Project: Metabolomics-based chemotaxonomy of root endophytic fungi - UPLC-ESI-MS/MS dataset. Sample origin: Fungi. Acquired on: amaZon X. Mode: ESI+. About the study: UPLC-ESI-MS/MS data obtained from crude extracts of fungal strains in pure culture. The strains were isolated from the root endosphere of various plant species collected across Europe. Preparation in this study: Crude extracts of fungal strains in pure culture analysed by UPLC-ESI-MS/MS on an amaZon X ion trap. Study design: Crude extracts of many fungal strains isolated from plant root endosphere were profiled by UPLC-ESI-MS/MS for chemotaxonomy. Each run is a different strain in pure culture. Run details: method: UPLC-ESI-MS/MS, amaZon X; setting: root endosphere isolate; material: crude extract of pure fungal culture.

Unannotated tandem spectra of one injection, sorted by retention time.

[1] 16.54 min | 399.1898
• 381.260 100
• 216.980 80
• 329.258 80
• 157.113 72
• 327.339 70
• 197.168 64
• 328.259 58
• 227.145 58
• 223.138 54
• 271.163 52
• 354.229 41
• 371.078 38
• 331.030 38
• 299.016 36
• 256.068 35
• 354.987 31
• 338.960 31
• 189.129 31
• 159.102 31
• 382.105 29
• 143.069 27
• 204.103 26
• 155.055 25
• 261.213 24
• 315.266 23
• 147.107 23
• 216.208 22
• 267.110 22
• 256.222 22
• 397.130 21
• 311.129 21
• 317.085 21
• 338.094 21
• 253.077 21
• 281.084 21
• 351.097 20

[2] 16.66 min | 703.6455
• 569.322 100
• 419.133 64
• 570.332 21
• 699.479 18
• 263.091 16
• 683.405 12
• 701.402 10
• 257.101 9
• 420.181 9
• 698.967 8
• 285.067 8
• 686.400 8
• 698.553 7
• 700.386 7
• 435.224 6
• 685.393 6
• 701.073 6
• 700.043 5
• 517.374 5
• 684.363 4
• 525.294 4
• 488.053 4
• 682.415 4
• 675.428 3
• 362.178 3
• 574.772 3
• 575.585 3
• 654.265 2
• 530.241 2
• 570.516 2
• 448.210 2
• 686.827 2
• 429.294 2
• 695.428 2
• 264.063 2
• 467.241 2

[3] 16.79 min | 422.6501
• 336.215 100
• 134.089 44
• 337.270 43
• 350.235 12
• 148.110 12
• 296.167 10
• 322.208 9
• 338.241 8
• 195.030 8
• 135.077 6
• 377.099 4
• 239.042 4
• 351.239 4
• 196.121 4
• 323.211 3
• 120.147 3
• 162.077 2
• 364.288 2

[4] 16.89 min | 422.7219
• 336.241 100
• 337.237 35
• 134.092 28
• 148.059 13
• 350.190 12
• 322.184 7
• 351.240 7
• 338.235 5
• 296.221 5
• 195.057 4
• 323.175 4
• 135.022 3
• 149.114 3
• 162.056 3
• 378.176 2
• 377.256 2

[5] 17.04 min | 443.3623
• 261.087 100
• 425.137 39
• 241.091 22
• 315.018 21
• 426.326 21
• 423.402 20
• 424.268 18
• 262.082 18
• 399.284 16
• 189.117 14
• 219.157 14
• 427.147 13
• 328.703 13
• 257.864 12
• 396.312 12
• 397.206 11
• 275.077 11
• 383.182 11
• 243.022 10
• 302.254 10
• 414.130 10
• 271.129 10
• 372.273 9
• 285.126 9
• 244.022 9
• 393.769 9
• 428.382 8
• 301.148 8
• 288.022 8
• 343.256 8
• 305.344 8
• 216.048 8
• 403.244 8
• 358.147 8
• 367.276 8
• 276.147 8

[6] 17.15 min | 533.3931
• 531.350 100
• 349.133 28
• 516.390 21
• 195.054 21
• 515.305 11
• 475.176 10
• 251.130 10
• 277.137 9
• 487.110 9
• 514.371 8
• 377.305 8
• 433.013 8
• 513.341 7
• 467.122 7
• 481.524 6
• 339.214 6
• 205.141 6
• 350.155 6
• 278.161 6
• 227.145 6
• 337.145 6
• 485.479 6
• 470.453 5
• 465.422 5
• 366.116 5
• 447.360 5
• 493.439 5
• 405.194 5
• 177.047 5
• 229.075 5
• 371.272 5
• 489.283 4
• 380.880 4
• 168.015 4
• 322.242 4
• 162.974 4

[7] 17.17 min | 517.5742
• 245.973 100
• 500.359 68
• 471.160 63
• 499.400 61
• 406.349 58
• 473.285 54
• 498.376 54
• 243.861 49
• 175.896 46
• 501.471 42
• 349.124 42
• 448.363 36
• 177.957 34
• 446.372 32
• 217.043 29
• 427.339 26
• 474.387 25
• 467.417 22
• 264.187 22
• 163.055 20
• 407.310 19
• 462.316 19
• 245.012 18
• 458.241 18
• 405.162 18
• 482.366 18
• 472.286 18
• 311.008 18
• 483.237 17
• 468.272 16
• 257.127 16
• 460.303 16
• 294.124 15
• 313.040 15
• 232.987 15
• 423.708 15

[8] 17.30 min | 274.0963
• 256.246 100
• 254.207 55
• 106.106 24
• 102.133 20
• 255.178 12
• 228.076 9
• 212.181 7
• 156.147 4
• 230.225 4
• 100.070 3
• 182.084 3
• 204.018 3
• 192.960 2

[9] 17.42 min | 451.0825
• 312.291 100
• 322.211 90
• 190.148 67
• 134.097 55
• 323.278 32
• 239.072 27
• 321.097 22
• 337.148 22
• 399.374 20
• 210.111 20
• 379.259 17
• 432.354 14
• 149.142 14
• 305.999 13
• 324.194 12
• 378.297 12
• 338.288 11
• 433.430 11
• 283.063 11
• 313.193 11
• 235.116 10
• 191.154 10
• 433.034 10
• 195.074 9
• 307.225 9
• 368.323 9
• 408.292 8
• 212.085 8
• 449.329 8
• 411.990 8
• 326.342 8
• 311.287 8
• 201.046 7
• 308.154 7
• 370.272 7
• 153.081 7

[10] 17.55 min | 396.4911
• 340.338 100
• 311.156 89
• 130.151 57
• 134.074 52
• 377.293 50
• 378.224 24
• 341.282 19
• 349.238 16
• 381.084 14
• 254.087 14
• 253.149 13
• 323.260 13
• 251.074 12
• 297.107 12
• 135.126 12
• 240.162 12
• 328.679 12
• 293.212 12
• 252.156 11
• 183.098 11
• 394.224 11
• 353.429 11
• 324.291 10
• 379.057 10
• 310.698 10
• 372.460 10
• 316.777 9
• 352.272 9
• 326.996 9
• 259.899 9
• 257.257 9
• 168.116 8
• 249.116 8
• 325.093 8
• 313.872 8
• 303.184 8

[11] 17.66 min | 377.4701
• 293.177 100
• 251.111 33
• 253.156 22
• 283.218 22
• 294.202 15
• 297.193 14
• 307.186 13
• 252.128 13
• 157.147 10
• 213.133 9
• 209.084 9
• 335.244 7
• 211.067 7
• 269.197 7
• 237.096 7
• 155.069 7
• 171.065 6
• 279.150 6
• 227.144 6
• 195.049 6
• 183.044 6
• 185.103 6
• 197.077 4
• 223.138 4
• 225.145 4
• 295.195 4
• 308.141 4
• 311.169 3
• 265.184 3
• 308.807 3
• 267.217 3
• 254.125 3
• 151.084 3
• 159.098 3
• 239.078 3
• 321.152 3

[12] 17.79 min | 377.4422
• 293.187 100
• 251.118 56
• 159.084 28
• 157.086 22
• 283.164 21
• 297.176 20
• 171.153 20
• 279.221 19
• 253.159 18
• 311.184 17
• 195.045 16
• 183.121 14
• 307.171 14
• 197.054 13
• 237.080 12
• 225.120 12
• 209.137 11
• 269.114 11
• 155.133 9
• 185.198 9
• 199.153 9
• 308.715 8
• 227.182 8
• 334.248 8
• 257.147 8
• 238.851 7
• 121.034 7
• 250.097 7
• 308.295 6
• 277.229 6
• 255.111 6
• 308.845 6
• 335.236 6
• 286.897 5
• 141.147 5
• 358.026 5

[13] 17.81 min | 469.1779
• 339.125 100
• 328.191 55
• 337.149 49
• 434.249 37
• 355.045 36
• 341.150 34
• 327.138 34
• 300.159 33
• 340.149 32
• 335.112 31
• 392.170 30
• 406.251 28
• 329.169 22
• 300.744 20
• 399.187 19
• 338.138 18
• 385.202 18
• 406.750 17
• 405.228 17
• 392.699 16
• 311.046 16
• 399.700 15
• 384.201 14
• 393.218 14
• 371.680 14
• 413.713 14
• 328.676 13
• 357.186 13
• 413.209 13
• 419.792 13
• 187.005 12
• 412.148 12
• 331.203 11
• 448.275 11
• 301.258 11
• 434.818 11

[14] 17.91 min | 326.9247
• 186.202 100
• 187.231 12
• 292.081 12
• 232.948 9
• 285.061 8
• 286.139 7
• 307.197 6
• 301.733 6
• 184.175 6
• 303.810 5
• 240.834 5
• 245.063 4
• 277.991 4
• 198.935 4
• 303.015 4
• 276.119 4
• 310.086 4
• 225.044 4
• 254.120 4
• 299.053 4
• 189.083 4
• 246.100 4
• 302.287 3
• 195.087 3
• 241.774 3
• 283.109 3
• 217.043 3
• 175.020 3
• 305.159 3
• 251.991 3
• 213.089 2

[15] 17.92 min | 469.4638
• 339.124 100
• 434.262 51
• 385.172 47
• 328.192 47
• 340.128 44
• 327.149 35
• 448.327 34
• 337.174 33
• 386.148 30
• 341.123 27
• 335.192 26
• 406.245 24
• 419.282 24
• 433.779 22
• 413.743 22
• 419.741 21
• 317.283 21
• 399.267 21
• 378.175 20
• 300.208 20
• 421.300 20
• 434.818 20
• 343.135 19
• 413.214 19
• 328.679 18
• 420.286 18
• 293.125 18
• 379.179 17
• 329.112 17
• 253.149 17
• 315.283 16
• 405.758 16
• 397.289 16
• 408.211 15
• 414.106 15
• 338.207 14

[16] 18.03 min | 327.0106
• 186.211 100
• 291.161 12
• 234.915 11
• 232.963 11
• 210.049 9
• 303.111 8
• 196.008 7
• 225.089 7
• 295.111 7
• 301.770 7
• 245.143 7
• 279.112 6
• 310.032 6
• 302.088 6
• 206.053 6
• 198.901 5
• 265.056 5
• 304.156 5
• 238.023 5
• 185.166 5
• 306.709 5
• 272.083 5
• 323.744 5
• 267.055 4
• 280.124 4
• 303.931 4
• 159.010 4
• 268.178 4
• 304.672 4

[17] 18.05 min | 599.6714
• 543.416 100
• 580.396 94
• 337.255 65
• 319.254 58
• 577.627 56
• 579.276 52
• 581.186 51
• 583.508 50
• 575.280 47
• 573.666 44
• 566.601 42
• 539.291 41
• 525.458 40
• 317.232 38
• 580.567 37
• 579.592 36
• 579.988 34
• 582.603 34
• 458.262 33
• 574.973 32
• 388.273 31
• 578.197 31
• 585.272 30
• 498.135 30
• 566.023 30
• 524.559 30
• 556.102 30
• 577.026 30
• 597.642 29
• 555.172 29
• 567.813 29
• 263.236 29
• 576.452 29
• 578.692 28
• 597.310 28
• 425.366 28

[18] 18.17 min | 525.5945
• 508.492 100
• 508.067 65
• 327.193 65
• 517.409 60
• 497.010 51
• 509.028 50
• 504.210 48
• 500.773 46
• 503.036 46
• 501.221 44
• 473.759 42
• 445.320 40
• 507.193 39
• 490.847 36
• 516.722 36
• 268.221 36
• 502.271 36
• 491.121 35
• 523.770 34
• 516.231 34
• 509.929 34
• 498.366 33
• 280.189 33
• 466.164 33
• 523.335 32
• 518.308 32
• 503.785 32
• 267.159 31
• 442.230 30
• 438.397 30
• 509.380 29
• 505.518 29
• 225.866 28
• 259.074 28
• 464.212 27
• 485.906 27

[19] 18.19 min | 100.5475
• 100.035 100

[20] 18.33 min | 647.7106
• 441.240 100
• 591.371 43
• 385.148 42
• 442.290 34
• 291.060 19
• 347.142 16
• 273.069 10
• 623.013 10
• 329.112 10
• 592.259 9
• 636.689 9
• 628.534 8
• 477.834 7
• 386.190 6
• 600.483 6
• 433.179 6
• 629.807 6
• 628.000 6
• 481.174 6
• 408.273 6
• 629.579 6
• 584.852 6
• 443.175 5
• 234.999 5
• 633.069 5
• 535.276 5
• 610.835 5
• 601.950 5
• 367.086 5
• 638.018 5
• 465.173 5
• 626.813 5
• 613.001 5
• 348.264 5
• 335.031 5
• 549.180 5

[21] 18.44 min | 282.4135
• 265.212 100
• 247.210 78
• 201.937 31
• 183.989 29
• 135.167 19
• 241.825 19
• 149.054 19
• 248.147 18
• 260.128 15
• 262.941 14
• 263.190 14
• 151.094 14
• 257.733 14
• 180.905 13
• 277.308 13
• 280.853 13
• 259.826 12
• 121.035 12
• 219.755 11
• 258.917 11
• 245.243 11
• 205.051 11
• 139.116 10
• 237.053 10
• 261.060 10
• 154.200 10
• 279.802 9
• 177.029 9
• 261.800 9
• 231.121 9
• 226.251 9
• 236.005 9
• 163.142 8
• 165.168 8
• 198.256 8
• 239.077 8

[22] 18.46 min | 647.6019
• 441.244 100
• 442.209 28
• 385.196 22
• 591.408 18
• 627.494 17
• 627.865 15
• 632.442 14
• 631.517 12
• 625.039 12
• 592.359 12
• 623.414 12
• 601.324 12
• 600.458 11
• 329.113 11
• 273.074 11
• 615.332 10
• 535.269 10
• 638.086 10
• 423.209 10
• 632.627 9
• 330.041 9
• 547.620 8
• 587.773 8
• 636.178 8
• 625.867 8
• 550.709 8
• 629.972 7
• 347.047 7
• 608.306 7
• 628.421 7
• 600.719 7
• 283.116 6
• 585.809 6
• 582.647 6
• 624.746 6
• 387.368 6

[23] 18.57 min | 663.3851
• 607.300 100
• 551.275 86
• 495.191 43
• 608.310 35
• 552.311 26
• 336.214 15
• 647.431 13
• 496.278 12
• 549.204 10
• 615.558 7
• 652.273 7
• 622.297 7
• 648.446 7
• 640.814 6
• 564.950 6
• 632.837 6
• 649.333 6
• 617.336 6
• 623.145 5
• 616.656 5
• 654.500 5
• 655.491 5
• 523.447 5
• 616.005 5
• 602.484 5
• 634.021 4
• 645.148 4
• 629.944 4
• 645.972 4
• 499.093 4
• 617.681 4
• 604.778 4
• 601.270 4
• 643.599 4
• 621.539 4
• 622.840 4

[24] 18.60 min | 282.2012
• 247.214 100
• 265.189 70
• 180.014 45
• 163.166 29
• 260.904 27
• 259.719 22
• 221.975 22
• 149.155 21
• 263.138 19
• 219.926 16
• 123.092 16
• 264.107 15
• 259.992 14
• 184.037 14
• 231.053 14
• 241.092 13
• 137.131 13
• 125.088 12
• 264.843 11
• 181.028 11
• 135.010 11
• 252.074 11
• 253.300 10
• 136.091 10
• 110.143 10
• 255.005 10
• 262.219 8
• 114.138 8
• 166.866 8
• 238.037 8
• 188.897 8
• 241.802 8
• 181.998 7
• 139.077 7
• 176.997 7
• 211.836 7

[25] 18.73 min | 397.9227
• 378.373 100
• 271.132 83
• 363.243 76
• 310.124 68
• 381.257 63
• 270.090 62
• 253.214 51
• 379.282 49
• 199.945 49
• 337.083 47
• 269.149 42
• 338.140 42
• 349.960 38
• 300.096 38
• 378.141 37
• 374.703 37
• 370.813 31
• 327.250 29
• 373.371 28
• 333.220 27
• 344.395 27
• 338.998 27
• 242.975 25
• 365.277 24
• 384.118 24
• 364.275 24
• 394.774 23
• 312.202 23
• 355.833 23
• 360.100 22
• 385.011 22
• 324.265 21
• 380.731 21
• 247.147 20
• 325.197 20
• 251.122 20

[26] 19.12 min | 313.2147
• 257.181 100
• 109.092 30
• 289.684 26
• 123.027 25
• 173.127 22
• 151.111 20
• 125.048 17
• 293.075 16
• 290.895 15
• 239.210 15
• 103.116 15
• 285.709 15
• 168.116 14
• 293.294 13
• 137.139 13
• 107.052 13
• 269.749 13
• 159.022 12
• 136.909 10
• 291.201 10
• 296.776 10
• 291.782 10
• 292.303 10
• 215.209 9
• 155.123 9
• 162.958 9
• 304.081 9
• 227.178 8
• 233.928 8
• 153.053 8
• 248.886 8
• 237.216 8
• 267.181 7
• 139.116 6

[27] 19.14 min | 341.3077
• 285.213 100
• 293.969 68
• 296.326 63
• 298.266 61
• 312.085 60
• 265.107 58
• 123.113 53
• 283.992 48
• 312.789 47
• 135.078 46
• 295.769 46
• 270.085 43
• 137.980 43
• 328.992 42
• 137.088 40
• 227.178 37
• 323.275 35
• 165.062 34
• 321.359 31
• 103.043 30
• 111.149 29
• 248.154 29
• 131.146 26
• 270.815 25
• 322.053 24
• 265.308 24
• 247.265 23
• 153.134 23
• 268.209 23
• 253.241 23
• 193.115 22
• 242.865 20
• 304.240 19
• 313.095 19
• 294.808 19
• 166.844 18

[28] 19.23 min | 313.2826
• 257.304 100
• 109.109 97
• 123.072 82
• 258.128 39
• 255.032 29
• 239.251 27
• 137.141 26
• 151.022 23
• 284.979 22
• 289.680 21
• 298.928 17
• 241.272 17
• 266.879 17
• 269.123 16
• 163.090 15
• 165.114 14
• 134.942 14
• 290.281 13
• 250.928 13
• 253.929 13
• 284.786 13
• 252.147 12
• 179.053 11
• 295.803 11
• 237.042 10
• 280.182 10
• 122.094 10
• 124.150 10
• 238.777 10
• 221.210 9
• 268.142 9
• 296.745 9
• 219.111 8

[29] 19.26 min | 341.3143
• 285.278 100
• 322.285 82
• 163.167 72
• 313.735 69
• 111.055 66
• 107.109 65
• 326.399 62
• 332.336 50
• 313.111 47
• 247.180 44
• 283.959 38
• 122.878 38
• 312.139 37
• 280.834 35
• 155.113 33
• 110.084 33
• 326.853 33
• 187.090 33
• 279.806 30
• 302.741 29
• 314.365 29
• 293.914 29
• 295.754 29
• 286.223 29
• 320.871 28
• 140.075 28
• 330.241 27
• 276.816 27
• 261.990 27
• 323.045 26
• 239.234 26
• 265.155 25
• 324.085 25
• 309.147 22
• 311.116 21
• 332.866 21

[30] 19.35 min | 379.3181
• 253.147 100
• 309.225 53
• 295.207 51
• 323.245 38
• 239.142 33
• 159.155 31
• 185.091 23
• 251.167 23
• 283.213 22
• 269.107 21
• 310.202 20
• 171.120 19
• 267.195 18
• 255.078 18
• 199.144 17
• 281.303 16
• 157.087 16
• 334.130 16
• 161.025 14
• 294.230 14
• 183.126 14
• 137.147 13
• 213.080 13
• 240.302 13
• 163.147 12
• 226.234 12
• 172.078 12
• 338.754 12
• 211.080 12
• 297.160 11
• 240.999 11
• 252.119 11
• 325.932 10
• 241.177 10
• 125.007 10
• 145.034 10

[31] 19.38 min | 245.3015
• 172.926 100
• 217.002 79
• 131.051 43
• 120.064 42
• 228.991 39
• 184.991 37
• 208.991 27
• 135.147 25
• 220.116 22
• 202.875 18
• 225.840 17
• 203.184 12
• 243.801 12
• 187.022 11
• 195.928 11
• 226.060 11
• 187.927 10
• 227.025 10
• 218.215 9
• 243.053 8
